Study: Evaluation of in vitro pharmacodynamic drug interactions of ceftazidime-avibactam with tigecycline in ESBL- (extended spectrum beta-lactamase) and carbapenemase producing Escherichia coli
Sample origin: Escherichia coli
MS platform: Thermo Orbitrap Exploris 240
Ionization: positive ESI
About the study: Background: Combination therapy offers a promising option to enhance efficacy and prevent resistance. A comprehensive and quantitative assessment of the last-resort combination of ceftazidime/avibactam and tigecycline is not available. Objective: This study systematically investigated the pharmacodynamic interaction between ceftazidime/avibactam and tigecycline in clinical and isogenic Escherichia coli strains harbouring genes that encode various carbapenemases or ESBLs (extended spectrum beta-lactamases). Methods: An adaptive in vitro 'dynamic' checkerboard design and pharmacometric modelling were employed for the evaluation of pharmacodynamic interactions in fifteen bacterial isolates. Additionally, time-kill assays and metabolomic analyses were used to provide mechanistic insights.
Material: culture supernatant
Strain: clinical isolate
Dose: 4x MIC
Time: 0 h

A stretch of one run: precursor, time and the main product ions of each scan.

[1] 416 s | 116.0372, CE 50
[70.065,999]

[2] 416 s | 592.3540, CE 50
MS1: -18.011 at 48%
[82.898,999];
[435.990,983];
[80.938,917];
[88.065,870]

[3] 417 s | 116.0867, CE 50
[70.065,999]

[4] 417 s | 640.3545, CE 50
[228.406,999];
[228.438,348];
[246.695,63];
[78.193,62];
[90.647,60];
[337.559,60];
[193.314,60];
[220.360,60];
[149.018,59];
[70.144,59];
[72.498,56]

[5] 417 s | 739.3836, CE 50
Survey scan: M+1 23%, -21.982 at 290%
[380.179,999];
[382.194,778];
[170.042,318];
[152.032,287];
[174.952,183]

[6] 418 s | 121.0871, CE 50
[74.078,999];
[121.087,188];
[104.057,41]

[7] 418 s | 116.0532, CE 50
[70.065,999]

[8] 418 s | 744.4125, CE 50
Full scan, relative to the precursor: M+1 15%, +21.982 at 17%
[183.150,999];
[86.096,639];
[735.211,459];
[376.822,428]

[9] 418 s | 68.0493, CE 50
[68.049,999];
[41.038,35]

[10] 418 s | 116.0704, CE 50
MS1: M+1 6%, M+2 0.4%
[70.065,999];
[116.071,207]

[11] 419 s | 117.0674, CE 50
[71.068,999];
[70.065,312]

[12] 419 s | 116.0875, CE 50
[70.065,999]

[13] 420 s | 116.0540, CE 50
[70.065,999]

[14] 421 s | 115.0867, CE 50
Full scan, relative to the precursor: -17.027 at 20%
[70.065,999]

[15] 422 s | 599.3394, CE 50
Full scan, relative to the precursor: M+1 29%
[70.065,999];
[213.124,331];
[188.228,184];
[312.346,162]

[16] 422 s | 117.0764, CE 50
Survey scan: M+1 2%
[71.068,999];
[70.065,275];
[117.074,212]

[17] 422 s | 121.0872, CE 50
[74.078,999];
[121.085,310];
[104.057,119];
[103.055,38]

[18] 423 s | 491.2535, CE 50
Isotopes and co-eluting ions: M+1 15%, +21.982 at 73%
[228.407,999];
[228.438,385];
[70.065,265];
[71.237,176];
[264.479,168]

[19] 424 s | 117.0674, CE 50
[71.068,999];
[70.065,287]

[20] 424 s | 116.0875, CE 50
[70.065,999]

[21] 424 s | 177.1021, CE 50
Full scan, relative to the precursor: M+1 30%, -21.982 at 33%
[120.081,999];
[103.054,109];
[74.060,66];
[76.528,52];
[88.850,48];
[147.618,47];
[126.572,46];
[40.458,44];
[78.786,42]

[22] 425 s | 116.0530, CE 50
[70.065,999]

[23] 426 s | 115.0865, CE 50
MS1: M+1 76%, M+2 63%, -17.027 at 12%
[70.065,999]

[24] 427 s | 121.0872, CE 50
[74.078,999];
[121.085,440];
[104.057,232];
[103.054,64];
[93.070,44];
[91.054,36]

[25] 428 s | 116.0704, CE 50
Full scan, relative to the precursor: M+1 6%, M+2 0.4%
[70.065,999];
[116.071,201]

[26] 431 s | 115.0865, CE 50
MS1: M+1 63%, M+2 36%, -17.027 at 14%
[70.065,999];
[115.087,34]

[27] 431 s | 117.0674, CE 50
[71.068,999];
[70.065,323];
[72.081,32]

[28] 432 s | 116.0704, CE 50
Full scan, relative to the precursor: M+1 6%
[70.065,999];
[116.071,206]

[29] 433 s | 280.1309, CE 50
[70.065,999];
[71.068,368]

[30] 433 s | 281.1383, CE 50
[70.065,999];
[71.068,332];
[72.072,47];
[95.060,41];
[124.087,31]

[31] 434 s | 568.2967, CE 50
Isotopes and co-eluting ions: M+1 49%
[70.065,999];
[123.885,250];
[426.055,220];
[202.131,212]

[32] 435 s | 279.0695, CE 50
[70.065,999]

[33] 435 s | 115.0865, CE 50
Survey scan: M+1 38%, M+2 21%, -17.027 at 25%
[70.065,999];
[115.087,33]

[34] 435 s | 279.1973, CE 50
[70.065,999]

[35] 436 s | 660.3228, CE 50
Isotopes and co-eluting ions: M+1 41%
[228.414,999];
[70.065,459];
[228.465,278];
[228.367,187];
[77.427,149];
[228.312,145];
[361.757,139];
[210.110,128];
[117.566,124];
[77.231,116];
[134.228,110];
[109.508,105]

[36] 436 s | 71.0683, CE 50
[71.068,999];
[55.054,39];
[64.704,12];
[69.053,10]

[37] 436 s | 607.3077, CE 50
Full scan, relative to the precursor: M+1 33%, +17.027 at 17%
[228.412,999];
[70.065,114];
[492.462,108];
[235.772,105];
[95.708,95]

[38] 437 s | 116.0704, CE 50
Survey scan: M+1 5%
[70.065,999];
[116.070,200]

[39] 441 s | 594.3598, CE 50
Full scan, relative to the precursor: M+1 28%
[228.418,999];
[70.065,385];
[93.780,131];
[67.111,130]

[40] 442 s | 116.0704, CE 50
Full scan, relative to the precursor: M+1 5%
[70.065,999];
[116.070,188]

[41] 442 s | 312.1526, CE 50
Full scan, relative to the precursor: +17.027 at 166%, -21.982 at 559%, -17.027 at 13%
[312.156,999];
[70.065,960];
[195.112,867];
[268.128,743];
[91.129,548]

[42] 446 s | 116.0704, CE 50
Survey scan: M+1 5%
[70.065,999];
[116.071,216]

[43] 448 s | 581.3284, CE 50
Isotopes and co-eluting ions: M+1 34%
[228.417,999];
[112.484,73];
[91.918,73];
[61.750,67];
[93.514,66];
[71.812,63];
[112.383,60]

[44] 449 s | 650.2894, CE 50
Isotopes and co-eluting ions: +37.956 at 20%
[650.294,999];
[553.235,184];
[573.659,183];
[220.969,165]

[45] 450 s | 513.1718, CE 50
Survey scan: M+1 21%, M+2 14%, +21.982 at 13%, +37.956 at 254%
[295.044,999];
[60.898,822];
[248.754,798];
[488.864,722]

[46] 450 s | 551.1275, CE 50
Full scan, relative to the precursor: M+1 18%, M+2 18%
[295.046,999];
[193.998,118];
[251.019,55]

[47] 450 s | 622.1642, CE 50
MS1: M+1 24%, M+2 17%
[366.083,999];
[322.056,170];
[265.036,68];
[295.045,66];
[531.689,42];
[71.045,40];
[81.071,39];
[323.898,39];
[122.144,38];
[211.089,37];
[108.968,37]

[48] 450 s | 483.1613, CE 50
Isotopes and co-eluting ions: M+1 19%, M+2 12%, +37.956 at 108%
[228.417,999];
[81.835,55];
[190.512,52];
[53.909,52];
[67.915,51];
[53.523,46];
[57.099,46]

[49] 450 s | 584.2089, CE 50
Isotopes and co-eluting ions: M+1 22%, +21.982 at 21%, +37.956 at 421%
[228.426,999];
[228.394,275];
[510.536,147];
[100.813,145];
[72.769,144];
[102.753,144];
[97.150,142];
[68.254,141]

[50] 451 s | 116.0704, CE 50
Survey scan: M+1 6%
[70.065,999];
[116.071,193]

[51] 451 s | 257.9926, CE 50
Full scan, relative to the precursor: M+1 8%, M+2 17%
[70.065,999];
[98.097,585];
[254.028,536];
[92.068,491];
[167.066,460];
[202.834,449];
[120.117,391]

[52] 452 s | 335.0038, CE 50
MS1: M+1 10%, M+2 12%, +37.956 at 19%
[128.980,999];
[112.989,990];
[91.033,965];
[257.828,850]

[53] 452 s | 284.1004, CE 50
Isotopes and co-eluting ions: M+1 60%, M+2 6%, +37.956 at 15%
[228.418,999];
[121.802,88];
[155.157,84];
[228.442,81];
[98.064,79];
[138.794,79];
[94.522,78];
[113.593,77];
[166.219,75]

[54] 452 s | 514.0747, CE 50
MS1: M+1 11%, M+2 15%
[295.046,999];
[338.680,489];
[381.055,432];
[217.271,421]

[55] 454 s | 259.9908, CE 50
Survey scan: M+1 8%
[228.404,999];
[84.045,737];
[228.435,639];
[85.048,567];
[84.081,464];
[205.419,309];
[64.244,282];
[90.232,275]

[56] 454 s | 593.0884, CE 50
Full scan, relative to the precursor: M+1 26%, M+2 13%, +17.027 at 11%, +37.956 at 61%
[228.431,999];
[228.399,582];
[255.187,156]

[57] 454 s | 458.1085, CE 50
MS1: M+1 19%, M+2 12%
[243.918,999];
[70.065,814];
[458.109,722];
[420.821,528];
[70.959,517];
[60.897,500];
[344.107,475];
[200.104,459];
[156.896,446]

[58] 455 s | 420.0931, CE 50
[228.434,999];
[228.402,944];
[291.050,212];
[420.092,197];
[160.745,181];
[70.393,162]

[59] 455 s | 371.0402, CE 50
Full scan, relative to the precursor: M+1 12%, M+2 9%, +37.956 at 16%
[129.102,999];
[84.081,736];
[361.761,346];
[182.928,320]

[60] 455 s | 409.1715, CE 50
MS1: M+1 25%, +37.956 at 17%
[110.071,999];
[156.076,318];
[84.080,265];
[352.765,254]

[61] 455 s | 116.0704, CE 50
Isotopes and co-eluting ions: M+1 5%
[70.065,999];
[116.071,202]

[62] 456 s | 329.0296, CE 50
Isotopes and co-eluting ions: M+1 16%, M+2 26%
[70.065,999];
[127.086,394];
[155.083,275];
[110.051,153]

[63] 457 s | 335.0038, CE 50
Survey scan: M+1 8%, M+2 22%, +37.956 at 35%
[228.417,999];
[86.096,95];
[88.277,82];
[60.184,81];
[92.698,79];
[95.441,79];
[52.328,76];
[121.437,76];
[104.134,75]

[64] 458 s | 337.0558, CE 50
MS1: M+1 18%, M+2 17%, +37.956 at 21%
[228.417,999];
[295.071,125];
[141.413,116];
[125.733,111];
[61.638,108];
[70.021,100]

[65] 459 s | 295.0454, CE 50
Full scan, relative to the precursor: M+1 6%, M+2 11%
[120.081,999];
[148.061,121];
[62.921,119];
[79.940,118]

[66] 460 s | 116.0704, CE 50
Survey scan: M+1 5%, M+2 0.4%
[70.065,999];
[116.071,222]

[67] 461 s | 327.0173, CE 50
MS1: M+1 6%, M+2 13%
[70.065,999];
[63.999,428];
[84.896,412];
[128.924,392]

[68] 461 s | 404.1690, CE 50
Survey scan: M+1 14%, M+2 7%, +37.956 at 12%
[404.174,999];
[136.006,859];
[101.958,819];
[264.786,702]

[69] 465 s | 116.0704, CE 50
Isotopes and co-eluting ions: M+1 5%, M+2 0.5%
[70.065,999];
[116.070,209]

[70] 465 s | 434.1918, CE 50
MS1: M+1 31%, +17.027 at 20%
[84.081,999];
[55.008,386];
[68.972,385];
[262.830,381];
[396.304,365];
[291.828,347]

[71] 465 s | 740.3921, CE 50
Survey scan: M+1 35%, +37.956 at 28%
[183.150,999];
[127.087,971];
[155.081,745];
[238.121,600];
[709.696,423];
[675.850,413]

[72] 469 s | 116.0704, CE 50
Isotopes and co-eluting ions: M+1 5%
[70.065,999];
[116.070,212]

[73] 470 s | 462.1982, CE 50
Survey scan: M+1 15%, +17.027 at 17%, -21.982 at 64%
[70.065,999];
[383.694,954];
[120.082,946];
[60.075,834];
[309.876,813];
[70.997,774];
[51.078,726]

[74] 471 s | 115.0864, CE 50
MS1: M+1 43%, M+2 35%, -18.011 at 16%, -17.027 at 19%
[70.065,999];
[115.087,44]

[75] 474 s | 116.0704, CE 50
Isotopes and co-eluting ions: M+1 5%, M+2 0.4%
[70.065,999];
[116.071,217]

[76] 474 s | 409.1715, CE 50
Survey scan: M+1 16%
[206.092,999];
[110.071,779];
[188.082,468];
[109.040,426];
[95.060,376];
[352.001,347];
[66.020,295]

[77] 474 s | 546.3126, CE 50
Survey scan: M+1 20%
[70.065,999];
[72.081,722];
[377.335,717];
[63.915,686];
[63.050,665]

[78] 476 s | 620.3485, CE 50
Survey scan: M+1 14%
[371.260,999];
[93.938,974];
[188.935,941];
[98.010,878]

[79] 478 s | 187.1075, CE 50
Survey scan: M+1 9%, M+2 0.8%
[70.065,999];
[187.108,35]

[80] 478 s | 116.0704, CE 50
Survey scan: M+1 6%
[70.065,999];
[116.070,201]

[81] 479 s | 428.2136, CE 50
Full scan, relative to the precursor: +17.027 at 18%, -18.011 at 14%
[228.430,999];
[228.398,478];
[70.065,382];
[84.081,142];
[86.343,120];
[222.635,90]

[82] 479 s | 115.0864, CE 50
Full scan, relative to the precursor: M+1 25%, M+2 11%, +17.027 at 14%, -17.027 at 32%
[70.065,999];
[115.087,57]

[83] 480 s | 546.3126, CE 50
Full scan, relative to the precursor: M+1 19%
[70.065,999];
[471.000,933];
[322.376,910];
[265.796,838]

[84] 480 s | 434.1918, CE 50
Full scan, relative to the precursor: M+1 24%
[84.081,999];
[120.080,623];
[70.065,620];
[269.991,552]

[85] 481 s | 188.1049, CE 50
[70.065,999];
[71.068,754]

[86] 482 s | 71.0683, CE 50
[71.068,999];
[42.042,16]

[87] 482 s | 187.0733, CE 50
[70.065,999]

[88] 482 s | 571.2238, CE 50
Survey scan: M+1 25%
[70.065,999];
[439.853,835];
[541.978,763];
[102.963,759];
[364.936,713]

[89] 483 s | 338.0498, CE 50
[228.426,999];
[228.395,320];
[57.318,156];
[142.347,155];
[232.915,152];
[180.546,151];
[55.330,150];
[73.103,150];
[56.725,139];
[80.494,137];
[91.236,136]

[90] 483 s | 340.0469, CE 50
[228.425,999];
[70.065,453];
[67.115,338];
[193.898,330];
[206.723,327];
[67.406,295];
[75.727,279]

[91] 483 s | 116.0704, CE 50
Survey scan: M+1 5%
[70.065,999];
[116.071,205]
